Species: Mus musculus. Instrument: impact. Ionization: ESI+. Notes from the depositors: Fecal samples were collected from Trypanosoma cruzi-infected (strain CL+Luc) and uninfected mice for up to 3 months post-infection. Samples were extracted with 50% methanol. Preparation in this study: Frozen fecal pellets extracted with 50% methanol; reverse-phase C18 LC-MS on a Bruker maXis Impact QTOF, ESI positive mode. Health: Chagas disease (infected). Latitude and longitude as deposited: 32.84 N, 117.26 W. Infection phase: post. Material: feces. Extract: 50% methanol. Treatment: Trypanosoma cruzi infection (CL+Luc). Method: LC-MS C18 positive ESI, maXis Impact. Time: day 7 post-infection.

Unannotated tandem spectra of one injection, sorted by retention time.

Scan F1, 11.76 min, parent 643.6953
367.2203 216
373.2397 227
380.2487 276
409.2711 330
409.7714 237
439.2807 249
460.2958 293
467.3080 216
467.8156 263
468.3063 383
482.3166 278
489.3174 261
525.3486 348
541.3508 215
547.3663 259
547.8641 223
628.4183 206
640.4146 999
640.9175 799
641.4233 451
641.6896 433
641.9252 447

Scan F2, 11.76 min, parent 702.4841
117.0982 608
175.1365 377
226.9560 999
233.1777 350
380.2462 330
389.2479 351
409.2728 282
439.2806 317
447.2964 361
496.3350 340
505.3293 469
519.3383 311
554.3737 274
563.3702 416
679.4630 313
698.9625 574
699.4649 371
699.9674 911
700.2185 899
700.4719 611
700.7297 345
702.4817 309

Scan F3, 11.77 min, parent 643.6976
313.2006 230
367.2266 245
389.2515 265
396.2478 236
409.2723 314
431.2855 308
438.2912 457
461.2924 259
467.3112 395
489.3249 267
490.3179 248
496.3335 240
496.8372 249
518.3414 279
525.3539 356
526.3477 294
540.3673 291
576.3807 242
640.4153 999
640.9197 633
641.4337 545
641.9371 380

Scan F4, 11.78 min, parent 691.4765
87.0521 170
117.0991 194
175.1402 146
216.9241 132
226.9583 157
438.2956 193
447.2928 168
453.2943 132
482.3166 136
490.8202 139
504.3342 139
583.3956 166
613.4155 153
655.9479 160
656.1940 170
678.4567 156
688.9608 809
689.2144 999
689.4630 618
689.7160 574
689.9687 201
691.4749 260

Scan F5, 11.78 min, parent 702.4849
99.0882 319
117.0975 607
157.1299 325
175.1393 267
226.9556 999
233.1805 337
409.2707 377
438.7918 315
446.2868 275
467.3130 388
496.3366 351
496.8322 294
505.3308 290
563.3795 276
621.4135 343
679.4689 301
698.9597 647
699.4586 368
699.9683 659
700.2197 528
700.4786 595
702.4830 582

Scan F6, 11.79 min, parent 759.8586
117.0978 46
380.2506 36
389.2569 40
402.2594 40
409.2709 43
431.2831 56
438.2941 51
447.2986 36
460.3036 46
467.3139 46
489.3266 60
489.8264 38
505.3348 40
518.3445 42
621.4207 42
679.4592 41
737.5043 46
740.1790 97
740.5134 117
740.8460 72
741.1832 40
759.8595 999

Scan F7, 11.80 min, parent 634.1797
90.9835 32
158.9706 98
226.9559 181
409.2732 38
417.2598 31
437.2901 28
439.2819 26
446.2870 33
460.3074 26
467.8186 28
468.3027 32
482.3134 23
504.3281 32
505.3323 24
526.3545 30
551.3381 23
583.3954 23
630.6785 24
630.9151 29
631.4039 72
632.4169 28
634.1789 999

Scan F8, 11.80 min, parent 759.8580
117.0981 38
402.2660 35
409.2698 39
431.2841 47
433.2827 32
438.2930 56
447.2952 38
460.3073 44
467.3124 49
489.3240 45
496.3327 44
505.3345 35
518.3466 32
547.3673 34
576.3862 32
679.4676 33
723.4865 35
737.5032 39
740.1754 76
740.5126 86
740.8433 32
759.8582 999

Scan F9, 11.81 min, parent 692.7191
117.0970 62
133.0904 75
226.9572 55
388.2477 45
447.2857 48
497.3276 48
504.3303 63
511.3373 49
519.3374 56
533.3491 48
540.3518 50
548.3676 45
584.3797 58
591.3949 47
598.3981 50
606.3989 46
678.4556 68
689.2108 83
689.4540 135
689.7142 103
690.4592 54
692.7170 999

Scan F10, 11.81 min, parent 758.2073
117.0975 604
157.1281 400
175.1384 467
402.2633 440
431.2835 519
438.2925 569
447.2980 384
460.3042 433
467.3122 387
496.3332 479
505.3362 419
518.3467 539
621.4204 413
679.4636 554
737.5018 389
740.1840 571
740.5092 587
740.8456 373
754.8514 774
755.1857 999
755.5197 787
756.5015 440

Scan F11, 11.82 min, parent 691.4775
117.0985 345
133.0948 235
216.9288 212
226.9538 270
389.2510 230
410.2625 274
425.2699 239
431.2779 226
482.3224 229
504.3370 273
505.3325 320
526.3431 229
569.3856 259
607.3979 222
613.3985 220
623.4072 227
642.4299 236
688.9589 390
689.2079 622
689.4590 999
689.7164 366
689.9631 219

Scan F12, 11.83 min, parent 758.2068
117.0968 864
175.1381 685
402.2627 698
409.2727 773
431.2837 779
433.2805 609
438.2923 733
447.2949 674
460.3058 804
467.3123 806
489.3268 763
496.3344 769
518.3458 625
525.3567 677
547.3663 566
665.4478 576
679.4635 609
723.4889 623
737.5024 773
754.8533 840
755.1866 999
755.5251 755

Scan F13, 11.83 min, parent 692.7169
99.0881 58
117.0976 49
226.9567 47
381.2386 48
417.2663 42
446.2906 59
453.2963 45
475.3076 40
489.3261 51
504.3294 45
526.3481 46
533.3486 48
555.3674 43
569.3835 43
577.3760 40
620.4124 47
628.4196 48
681.4615 41
689.2217 108
689.4588 88
690.4659 40
692.7162 999

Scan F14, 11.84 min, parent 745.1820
117.0972 60
380.2499 58
389.2548 59
409.2696 76
438.2918 81
447.2948 68
467.3120 86
467.8154 59
496.3328 64
505.3373 60
525.3536 58
554.3756 49
621.4216 57
679.4622 60
725.5009 441
725.8361 518
726.1699 280
726.5042 117
726.8383 53
737.5056 79
741.5156 69
745.1829 999

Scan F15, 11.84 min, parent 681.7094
117.0965 42
133.0900 37
226.9564 40
395.2549 43
410.2588 45
446.2883 40
475.3123 49
482.3171 38
490.3135 58
511.3363 42
512.3332 53
519.3402 44
533.3483 45
584.3826 43
667.4409 46
677.9470 40
678.2057 179
678.4591 187
678.7021 84
678.9604 76
679.4514 56
681.7112 999

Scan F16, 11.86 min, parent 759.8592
117.0976 40
175.1385 31
380.2500 27
389.2547 29
402.2637 31
409.2722 38
431.2840 44
438.2936 39
447.2961 35
460.3038 43
460.8048 27
467.3098 37
489.3244 49
496.3325 36
518.3456 38
525.3533 31
547.3677 30
621.4196 26
679.4598 33
723.4886 29
737.5043 37
759.8580 999

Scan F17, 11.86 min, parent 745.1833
117.0970 57
186.1296 43
380.2495 55
389.2545 43
409.2720 74
438.2923 82
447.2970 67
467.3098 84
467.8135 46
496.3321 98
496.8337 47
505.3378 56
525.3535 66
563.3754 48
621.4193 51
679.4589 59
725.5006 245
725.8345 250
726.1714 143
726.5017 69
737.5036 71
745.1826 999

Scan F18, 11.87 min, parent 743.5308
175.1375 108
389.2535 117
409.2726 155
438.2912 169
447.2939 176
467.3103 177
496.3359 170
505.3364 138
525.3541 124
554.3738 109
563.3803 133
621.4181 126
679.4643 121
725.4996 423
725.8366 374
726.1680 199
737.5029 151
740.1776 668
740.5101 999
740.8459 607
741.1805 304
741.5120 139

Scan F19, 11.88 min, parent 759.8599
117.0974 34
175.1390 28
380.2500 32
389.2530 28
402.2632 33
409.2712 48
431.2830 40
433.2800 27
438.2913 42
447.2969 30
460.3062 39
460.8060 29
467.3151 36
489.3248 39
491.3238 28
496.3337 44
518.3480 36
525.3528 31
547.3695 31
723.4879 32
737.5051 31
759.8593 999

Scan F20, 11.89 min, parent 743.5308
117.0980 197
380.2527 231
389.2542 268
409.2714 326
438.2934 426
447.2969 354
467.3123 376
496.3357 327
496.8368 206
505.3380 283
525.3530 240
563.3768 237
621.4209 251
679.4625 278
725.5024 445
725.8364 407
737.5042 285
740.1797 555
740.2476 199
740.5109 999
740.8466 643
741.1771 297

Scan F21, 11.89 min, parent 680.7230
115.0833 263
117.0982 380
175.1406 270
381.2419 244
431.2805 241
446.2876 302
453.3011 272
475.3119 266
482.3168 238
489.3217 246
504.3237 245
511.3429 223
512.3342 227
533.3519 259
562.3698 225
677.4136 999
677.9591 603
678.2073 718
678.4189 533
678.4500 590
678.7075 438
678.9601 228

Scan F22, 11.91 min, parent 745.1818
117.0974 41
380.2489 50
389.2537 52
409.2695 79
438.2909 82
447.2966 56
467.3118 89
467.8125 36
496.3344 75
496.8359 37
505.3348 43
525.3530 50
554.3742 48
563.3782 49
583.3952 38
621.4199 48
679.4619 56
725.4975 60
725.8353 64
726.1696 40
737.5036 64
745.1814 999

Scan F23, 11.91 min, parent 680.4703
117.0966 174
175.1386 157
395.2537 156
417.2701 155
446.2838 183
447.2920 155
461.2959 163
468.3046 174
482.3197 171
489.3238 211
496.3358 166
511.3328 216
518.3505 163
525.3569 275
563.3708 164
599.3917 166
677.4115 999
677.9579 399
678.2114 440
678.4479 568
678.7117 240
680.4687 361

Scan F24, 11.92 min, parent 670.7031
87.0504 29
388.2473 39
417.2664 46
419.2680 29
432.2688 40
446.2889 46
453.2910 38
475.3035 34
519.3362 35
533.3554 58
548.3587 31
562.3702 48
613.4037 34
620.4155 45
621.4158 29
655.9360 35
666.9462 31
667.2002 128
667.4494 140
667.6998 61
667.9504 52
670.7030 999

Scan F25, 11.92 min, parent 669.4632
133.0903 132
158.9688 170
226.9568 476
402.2603 143
405.2506 136
410.2592 128
417.2746 146
424.2745 133
496.3320 129
511.3386 164
526.3438 201
562.3726 170
584.3891 143
651.4293 165
665.9598 776
666.2061 864
666.4604 999
666.7089 593
666.9521 989
667.1981 880
667.4546 887
667.7058 260

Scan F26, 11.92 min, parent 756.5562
117.0977 733
186.1297 443
389.2552 520
402.2624 517
409.2682 730
431.2836 975
433.2812 532
438.2914 999
447.2954 632
460.3045 776
460.8048 515
467.3112 652
489.3234 779
489.8281 526
496.3303 761
518.3442 767
525.3538 623
547.3661 522
665.4467 475
679.4631 582
723.4871 564
737.5045 599

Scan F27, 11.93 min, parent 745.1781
117.0968 33
186.1290 36
380.2475 46
389.2515 46
409.2682 58
438.2887 87
438.7905 38
447.2935 55
467.3081 81
467.8119 39
496.3308 71
496.8327 38
505.3337 48
525.3504 61
554.3717 48
563.3749 38
621.4183 45
679.4590 52
725.4962 33
725.8297 32
737.4997 67
745.1790 999

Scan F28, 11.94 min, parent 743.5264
117.0966 628
175.1373 436
380.2472 605
389.2502 511
409.2675 879
438.2896 910
438.7908 489
447.2922 815
467.3099 999
467.8095 485
496.3303 865
496.8325 468
505.3351 688
525.3517 772
554.3715 579
563.3763 566
621.4182 602
679.4585 691
737.5007 919
740.2396 353
740.5026 897
740.8412 422

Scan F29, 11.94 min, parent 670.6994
133.0919 46
226.9557 28
381.2344 27
388.2466 33
402.2580 27
417.2664 37
438.2806 33
439.2764 40
446.2847 30
461.2941 34
467.3103 27
468.2967 26
497.3223 40
533.3495 33
562.3637 27
577.3722 28
584.3845 32
656.1893 30
667.1931 68
667.4454 125
667.6982 54
670.7011 999

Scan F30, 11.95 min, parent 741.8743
117.0965 410
380.2479 541
389.2520 512
409.2686 760
409.7702 337
438.2896 935
438.7909 442
447.2927 675
467.3104 999
467.8108 401
496.3295 777
496.8324 359
505.3354 579
525.3506 671
525.8522 395
554.3718 387
563.3750 544
583.3938 369
621.4188 519
679.4594 641
737.5008 741
740.2411 363

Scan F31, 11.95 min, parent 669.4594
157.1275 135
226.9548 307
395.2544 130
417.2678 117
432.2740 113
439.2813 121
446.2873 173
468.2977 117
511.3386 126
519.3340 114
526.3458 132
533.3503 146
577.3694 115
665.9554 463
666.2036 682
666.4539 999
666.7076 559
666.9482 631
667.2005 484
667.4418 371
667.6980 223
667.7787 126

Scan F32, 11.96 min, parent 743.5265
117.0967 540
175.1370 440
380.2479 569
389.2517 600
409.2686 826
438.2895 999
438.7922 451
447.2942 748
467.3108 940
467.8110 521
496.3305 818
496.8311 385
505.3339 634
525.3517 653
525.8529 416
554.3705 544
563.3779 595
621.4180 598
679.4575 752
737.5020 881
738.5065 362
740.5034 602

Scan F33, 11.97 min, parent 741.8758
117.0969 408
175.1373 381
186.1283 343
380.2474 517
389.2526 547
409.2681 765
438.2894 850
438.7924 393
447.2938 676
467.3098 999
467.8116 404
496.3309 899
496.8339 394
505.3356 542
525.3526 697
525.8534 372
554.3735 500
563.3765 403
583.3940 365
621.4165 538
679.4597 639
737.5019 708

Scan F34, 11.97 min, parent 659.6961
117.0968 48
226.9556 42
395.2562 44
417.2672 38
439.2752 35
446.2875 37
453.2938 45
468.3018 46
475.3078 37
482.3148 41
496.3314 36
497.3227 34
511.3362 42
554.3735 35
562.3717 37
569.3796 36
645.1725 41
656.1909 160
656.4378 104
656.6854 97
656.9401 81
659.6933 999

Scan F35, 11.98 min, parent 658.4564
419.2604 124
438.2914 96
439.2900 121
453.2948 104
467.3129 120
468.2933 100
487.3253 131
496.3300 137
511.3351 202
525.3558 133
526.3480 143
554.3708 98
555.3704 101
569.8714 97
584.3925 99
591.3939 99
598.4007 117
655.9353 665
656.1887 999
656.4400 943
656.6923 401
656.9421 198

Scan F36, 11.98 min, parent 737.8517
117.0972 794
157.1274 326
175.1380 690
186.1285 399
233.1785 370
380.2475 448
389.2520 588
409.2697 834
438.2892 791
438.7918 324
447.2939 738
467.3106 999
467.8122 318
496.3300 715
496.8316 311
505.3354 735
525.3528 578
554.3715 385
563.3768 607
583.3956 328
621.4177 659
679.4595 658

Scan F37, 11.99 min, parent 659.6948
99.0859 34
117.0969 38
133.0919 29
157.1264 28
158.9670 37
175.1380 29
403.2525 39
409.2702 28
417.2653 29
424.2755 33
446.2905 30
482.3148 34
497.3246 34
504.3296 33
511.3322 28
562.3644 29
645.4387 31
656.1877 104
656.4413 111
656.6823 58
656.9425 43
659.6945 999

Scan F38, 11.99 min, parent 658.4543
117.0967 308
226.9557 307
381.2381 213
395.2554 215
402.2616 183
409.2675 177
424.2787 169
439.2769 162
446.2925 175
447.2959 229
453.2917 162
467.3106 268
468.3053 238
482.3171 193
511.3311 215
540.3556 185
598.3997 172
655.9412 778
656.1891 845
656.4418 999
656.6897 322
656.9513 190

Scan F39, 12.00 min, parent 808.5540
99.0870 54
117.0982 38
157.1272 33
175.1372 35
409.2679 37
438.2889 41
446.2891 40
447.2890 32
467.3103 55
475.3093 37
504.3275 43
533.3483 34
562.3685 35
591.3899 35
621.4172 34
679.4598 32
745.1820 38
759.5206 64
759.8594 38
760.1890 37
795.5411 41
808.5556 999

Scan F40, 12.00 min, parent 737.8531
117.0971 836
157.1079 393
157.1267 374
175.1382 672
233.1775 472
380.2490 600
389.2524 744
409.2677 999
438.2911 870
438.7916 416
447.2957 933
467.3118 890
467.8131 421
496.3338 770
496.8339 350
505.3351 811
525.3550 790
554.3741 389
563.3788 845
583.3943 424
621.4174 740
679.4615 777

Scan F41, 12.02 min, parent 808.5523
117.0968 46
157.1286 39
175.1386 37
417.2664 34
438.2896 40
446.2889 39
467.3100 37
475.3091 33
496.3306 37
504.3251 32
505.3370 32
525.3546 30
525.8518 28
533.3472 41
562.3759 30
621.4240 29
679.4576 33
745.1802 30
759.5236 42
759.8540 36
795.5470 30
808.5555 999

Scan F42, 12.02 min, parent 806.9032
99.0866 563
117.0961 999
157.1272 557
175.1376 647
233.1801 816
380.2507 546
388.2471 554
389.2521 647
409.2701 547
438.2905 637
446.2872 571
447.2935 533
467.3111 748
475.3113 774
496.3322 650
504.3315 536
505.3342 551
621.4170 551
679.4556 557
759.8610 695
760.1909 542
795.5436 625

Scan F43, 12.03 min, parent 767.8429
157.1256 18
175.1397 21
226.9549 36
729.2369 29
729.4838 19
737.5046 21
744.5051 17
744.8463 941
745.1795 999
745.5164 673
745.7755 17
745.8493 360
746.1848 155
746.5144 72
746.8469 30
763.8564 25
764.1841 123
764.5229 144
764.8580 80
765.1975 34
765.2624 30
765.5149 44

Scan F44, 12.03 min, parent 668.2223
117.0978 182
175.1382 199
226.9563 355
409.2710 212
431.2774 168
438.2874 204
438.7970 158
447.2963 210
467.3091 183
468.3014 165
496.3303 260
525.3502 246
554.3731 174
554.8693 179
577.3817 160
612.4103 188
621.4137 236
648.6935 165
665.9581 571
666.2090 999
666.4598 621
666.7084 490

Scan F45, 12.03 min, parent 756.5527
117.0973 684
157.1278 536
380.2482 573
389.2538 641
402.2618 540
409.2688 827
431.2835 903
433.2782 599
438.2900 886
447.2947 999
460.3029 934
467.3111 981
489.3237 785
496.3309 762
505.3372 584
518.3434 791
525.3518 590
547.3668 591
665.4437 536
679.4591 558
723.4855 847
737.4999 680

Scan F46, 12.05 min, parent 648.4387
99.0874 44
117.0986 42
175.1414 41
380.2540 46
402.2571 48
438.2886 60
446.2937 42
453.2968 46
475.3077 51
496.3386 51
504.3250 47
547.3620 45
627.4238 40
637.4069 43
644.9351 196
645.1840 311
645.4362 286
645.6900 151
645.9404 76
646.4308 122
646.9238 63
648.4388 999

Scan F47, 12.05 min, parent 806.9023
117.0976 976
175.1387 999
388.2490 607
405.2525 658
409.2688 604
417.2671 930
438.2915 914
446.2870 686
447.2923 837
467.3118 793
475.3100 940
496.3332 585
504.3324 567
505.3318 602
525.3511 695
533.3474 957
562.3674 602
591.3925 594
679.4610 788
695.4532 553
745.1807 632
753.4982 522

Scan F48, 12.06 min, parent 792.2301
117.0960 538
157.1269 397
175.1384 544
409.2685 398
419.2622 365
424.2764 452
438.2912 585
447.2940 411
453.2974 570
467.3087 374
496.3309 544
511.3395 531
525.3550 403
540.3638 444
679.4609 374
744.8425 891
745.1845 999
745.5148 673
745.8479 414
788.8720 434
789.2111 603
789.5464 374

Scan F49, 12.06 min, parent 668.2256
226.9561 417
389.2420 247
409.2696 212
431.2817 177
438.2876 316
447.2890 245
467.3104 232
467.8150 190
496.3317 264
505.3354 184
518.3457 204
525.3523 206
534.3394 165
554.3742 173
563.3664 164
621.4092 194
648.6890 209
648.9346 201
665.9589 397
666.2087 999
666.4565 877
666.7061 354

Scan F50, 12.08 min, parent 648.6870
117.0965 60
133.0920 37
433.2785 39
446.2878 36
446.7870 37
453.2905 48
467.3107 55
482.3131 45
496.3262 41
504.3298 55
525.3594 56
533.8542 46
540.3588 37
547.3682 39
576.3831 38
645.1837 110
645.4336 107
645.6818 74
645.9300 58
646.4294 73
646.9227 40
648.6883 999

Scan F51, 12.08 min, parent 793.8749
117.0962 45
175.1368 46
380.2496 37
395.2563 37
409.2719 40
424.2738 47
438.2890 42
447.2951 43
453.2967 59
467.3095 39
482.3160 47
496.3318 44
505.3380 38
511.3376 44
525.3471 42
540.3553 39
569.3795 65
679.4624 37
744.8434 87
745.1800 151
745.5143 68
793.8782 999

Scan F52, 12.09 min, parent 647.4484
99.0857 149
117.0983 226
389.2503 130
395.2522 218
438.2848 186
439.2791 133
453.2935 188
467.3038 133
475.3056 124
482.3177 165
496.3289 150
504.3328 188
511.3373 224
525.3542 148
562.3685 131
569.3743 144
598.3984 149
605.9036 121
644.9319 530
645.1830 999
645.4339 683
645.6826 270

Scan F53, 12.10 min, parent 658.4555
117.0971 957
175.1382 709
373.2402 561
402.2590 672
424.2747 605
438.2863 861
447.2965 634
461.3015 557
467.3066 909
475.3102 619
496.3256 897
504.3297 667
525.3522 721
526.3477 561
541.3486 703
547.3683 574
554.3705 623
563.3747 559
570.3772 688
583.3959 805
621.4197 567
656.4446 999

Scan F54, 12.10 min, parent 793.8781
117.0970 54
175.1369 41
380.2487 36
409.2673 41
424.2748 36
438.2887 57
453.2963 58
453.7954 35
467.3114 44
482.3178 43
482.8175 35
496.3314 44
511.3379 51
540.3572 66
540.8557 41
569.3762 44
737.5041 39
744.8459 80
745.1802 118
745.5146 72
767.5170 42
793.8785 999

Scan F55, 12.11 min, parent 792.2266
117.0968 923
157.1277 791
175.1363 901
409.2681 911
419.2638 627
424.2728 914
438.2915 999
453.2936 752
467.3103 917
482.3174 739
496.3322 641
505.3353 782
511.3373 822
525.3524 596
540.3571 773
563.3784 614
679.4572 626
709.4690 586
737.5030 595
744.8459 727
745.1760 989
745.5081 973

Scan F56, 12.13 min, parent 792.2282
117.0971 990
157.1274 602
175.1387 698
366.2340 626
380.2490 506
395.2528 687
409.2675 603
424.2748 660
438.2893 580
447.2993 602
453.2960 678
467.3121 749
482.3148 881
496.3327 553
511.3378 760
540.3583 578
679.4583 537
709.4685 541
737.4988 527
744.8489 769
745.1837 999
745.5149 715

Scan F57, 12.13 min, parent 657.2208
117.0973 918
133.0916 553
380.2523 764
389.2538 654
396.2444 583
409.2706 999
417.2707 609
424.2830 822
438.2860 740
447.2924 641
467.3105 686
489.3220 789
496.3277 692
512.3301 788
519.3369 656
525.3506 752
554.3747 716
569.3804 524
570.3712 793
599.3907 699
612.4141 603
653.4057 562

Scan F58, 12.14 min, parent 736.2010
99.0874 412
108.0928 398
117.0973 999
157.1275 403
175.1380 888
186.1275 444
233.1788 516
380.2491 507
389.2533 703
409.2690 799
438.2916 960
438.7961 481
447.2949 885
467.3108 673
467.8106 409
496.3321 631
505.3380 788
525.3527 420
554.3738 417
563.3787 677
621.4202 469
679.4604 583

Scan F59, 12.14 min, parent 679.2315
117.0970 350
175.1386 302
389.2487 230
393.2128 247
409.2682 353
438.2905 353
447.2899 282
467.3145 510
496.3326 372
525.3472 299
527.3354 229
563.3760 270
612.4153 261
614.3973 250
621.4178 277
643.4186 239
659.4445 531
659.6959 998
659.9474 730
660.2023 492
660.4432 250
677.4095 999

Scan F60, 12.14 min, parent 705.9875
87.0510 342
117.0967 490
133.0925 261
175.1392 448
226.9566 307
410.2607 236
446.2851 256
461.2965 288
591.3902 233
613.4092 292
670.7028 262
692.7180 211
692.9647 213
702.4865 380
702.7316 327
702.9874 348
703.2303 381
703.4716 799
703.7205 950
703.9727 999
704.2307 328
704.4706 409

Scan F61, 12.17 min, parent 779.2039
117.0979 63
157.1282 43
186.1295 46
380.2496 44
402.2637 63
431.2848 61
438.2906 39
447.2926 43
460.3014 52
467.3127 59
467.8133 39
489.3244 57
496.3351 54
518.3442 40
525.3486 44
547.3651 59
621.4141 39
759.5228 76
759.8583 79
760.1931 42
777.0092 38
779.2046 999

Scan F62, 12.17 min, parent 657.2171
117.0984 484
157.1277 500
175.1388 784
363.2016 572
380.2533 489
402.2600 486
409.2711 651
424.2776 508
431.2832 618
438.2878 999
447.2990 577
467.3118 594
483.8013 560
496.3336 777
525.3559 932
541.3550 482
554.3752 620
554.8793 477
599.3873 500
628.4132 584
637.4175 455
653.4061 543

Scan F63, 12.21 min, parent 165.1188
66.0435 114
83.0667 71
107.0671 999
123.0962 51
124.0928 633
125.0933 46
148.0923 98

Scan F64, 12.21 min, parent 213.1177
132.0729 41
172.0953 45
173.0999 148
213.1184 999

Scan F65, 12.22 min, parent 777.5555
87.0518 171
108.0914 176
117.0956 150
175.1391 235
375.2365 144
402.2596 195
409.2675 142
438.2910 160
447.2947 149
467.3120 173
489.3251 202
496.3413 155
505.3346 199
679.4594 178
759.5274 148
759.8719 195
760.1989 150
760.5233 170
774.1908 594
774.5341 999
774.8696 729
775.2000 361

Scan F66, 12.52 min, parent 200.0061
84.9699 55
97.0168 36
107.0013 51
114.9571 23
122.9563 41
125.0118 63
132.9382 40
132.9712 26
138.9736 51
140.9673 130
141.9655 23
150.9666 27
156.9839 78
158.9793 344
170.9711 39
174.9937 207
175.9956 29
176.9900 999
191.9520 23
193.0040 37
195.0004 315
200.0062 41
